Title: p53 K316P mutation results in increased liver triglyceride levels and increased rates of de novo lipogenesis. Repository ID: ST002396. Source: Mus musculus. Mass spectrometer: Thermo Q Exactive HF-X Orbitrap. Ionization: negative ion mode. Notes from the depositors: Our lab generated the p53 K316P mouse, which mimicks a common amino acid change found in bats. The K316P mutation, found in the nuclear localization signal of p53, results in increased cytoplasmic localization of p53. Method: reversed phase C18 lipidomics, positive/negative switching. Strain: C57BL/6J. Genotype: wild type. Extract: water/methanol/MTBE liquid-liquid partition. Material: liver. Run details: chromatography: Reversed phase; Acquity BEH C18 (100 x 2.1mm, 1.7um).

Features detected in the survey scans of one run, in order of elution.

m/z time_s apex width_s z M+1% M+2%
347.0131 735 1.3e5 8 - - -
843.0639 735 1.3e5 8 - - -
445.0108 735 1.2e5 8 - - -
306.9996 735 1.2e5 9 - - -
732.5928 737 9.3e5 5 - - -
825.6874 737 8.9e5 5 - - -
788.6744 737 8.1e5 5 - - -
972.7388 737 7.5e5 5 - - -
259.0173 737 2.5e5 8 - - -
1463.9615 738 8.9e5 5 1 92 67
891.7189 738 6.5e5 5 - - -
1810.3576 739 1.3e6 11 - - -
684.5934 739 1.3e6 12 - - -
791.5397 739 1.2e6 7 - - -
709.6120 739 1.0e6 15 - - -
1812.3681 739 8.8e5 9 - - -
854.6664 739 7.5e5 7 - - -
299.0685 739 5.0e5 15 - - -
1053.7745 739 4.1e5 9 - - -
698.6319 741 1.5e6 5 - - -
1759.3500 741 1.4e6 5 - - -
708.6523 741 1.2e6 7 1 48 -
1004.6171 741 1.1e6 8 1 65 -
903.7173 741 1.1e6 7 1 32 -
1664.3566 741 1.1e6 9 1 119 106
1507.3138 741 9.6e5 5 1 104 -
736.6474 741 8.8e5 7 - - -
616.6045 741 8.6e5 9 - - -
784.6244 741 8.2e5 4 - - -
614.5896 741 7.6e5 8 - - -
598.5939 741 7.4e5 8 - - -
1691.3781 741 5.9e5 5 1 111 -
901.7017 741 4.7e5 7 - - -
218.7125 742 1.3e6 9 - - -
943.6543 742 7.8e5 8 1 57 -
728.5983 742 6.0e5 8 - - -
1732.3435 742 5.9e5 12 1 103 -
850.5631 742 5.2e5 80 - - -
1134.7549 742 4.3e5 16 - - -
1811.3620 743 1.4e6 11 - - -
794.6233 743 1.1e6 7 - - -
572.5781 743 8.5e5 5 - - -
1079.8415 743 7.8e5 11 1 78 -
1184.8321 743 5.6e5 53 - - -
648.5927 743 5.3e5 5 - - -
285.0167 743 4.0e5 80 - - -
765.5229 745 9.1e5 5 - - -
917.6509 745 7.7e5 13 - - -
710.6318 746 7.1e5 7 - - -
764.5239 746 4.4e5 19 - - -
580.0503 746 4.2e5 18 - - -
827.5662 746 3.7e5 35 - - -
1671.3868 747 1.4e6 5 1 100 50
772.6441 747 7.9e5 9 - - -
218.7070 747 3.6e5 7 - - -
392.3909 747 3.4e5 7 - - -
242.1764 747 2.6e5 18 - - -
242.9865 747 1.6e5 37 - - -
900.7148 749 7.3e5 5 - - -
955.6081 749 6.1e5 7 - - -
216.9893 749 2.1e5 9 - - -
440.9993 749 1.5e5 41 - - -
379.0007 749 1.5e5 23 - - -
308.9978 749 1.3e5 34 - - -
373.0106 749 1.3e5 25 - - -
826.6351 750 7.9e5 13 1 50 -
863.5437 750 4.2e5 17 - - -
1688.4036 750 3.3e5 5 1 103 64
792.5523 750 2.0e5 30 - - -
435.0239 750 1.9e5 42 - - -
457.0108 750 1.5e5 14 - - -
278.9872 750 1.4e5 22 - - -
350.9888 750 1.4e5 23 - - -
497.0051 750 1.1e5 23 - - -
649.6356 751 1.4e6 7 1 20 -
1220.8518 751 8.2e5 5 1 81 -
711.6301 751 7.7e5 7 - - -
1004.7709 751 4.4e5 8 1 63 -
292.9842 751 1.1e5 20 - - -
425.0043 751 1.1e5 14 - - -
960.7450 753 9.4e5 5 1 56 27
986.7612 753 8.8e5 7 1 68 -
1123.7813 753 4.3e5 14 1 71 -
321.2109 753 3.8e5 37 - - -
770.5724 753 3.7e5 22 - - -
835.5347 753 3.5e5 22 1 48 -
381.2325 753 3.3e5 12 - - -
738.5096 753 3.1e5 38 - - -
1149.7971 753 2.7e5 9 - - -
718.6152 753 2.3e5 11 - - -
672.4718 753 2.1e5 12 - - -
449.0229 753 1.4e5 18 - - -
363.0070 753 1.3e5 19 - - -
297.2441 753 1.1e5 16 - - -
384.9919 753 1.0e5 11 - - -
1009.7499 754 1.1e6 5 1 68 -
1028.7725 754 9.2e5 5 1 84 -
353.2011 754 8.1e5 14 - - -
397.2274 754 6.7e5 9 - - -
692.6578 754 5.3e5 7 1 54 -
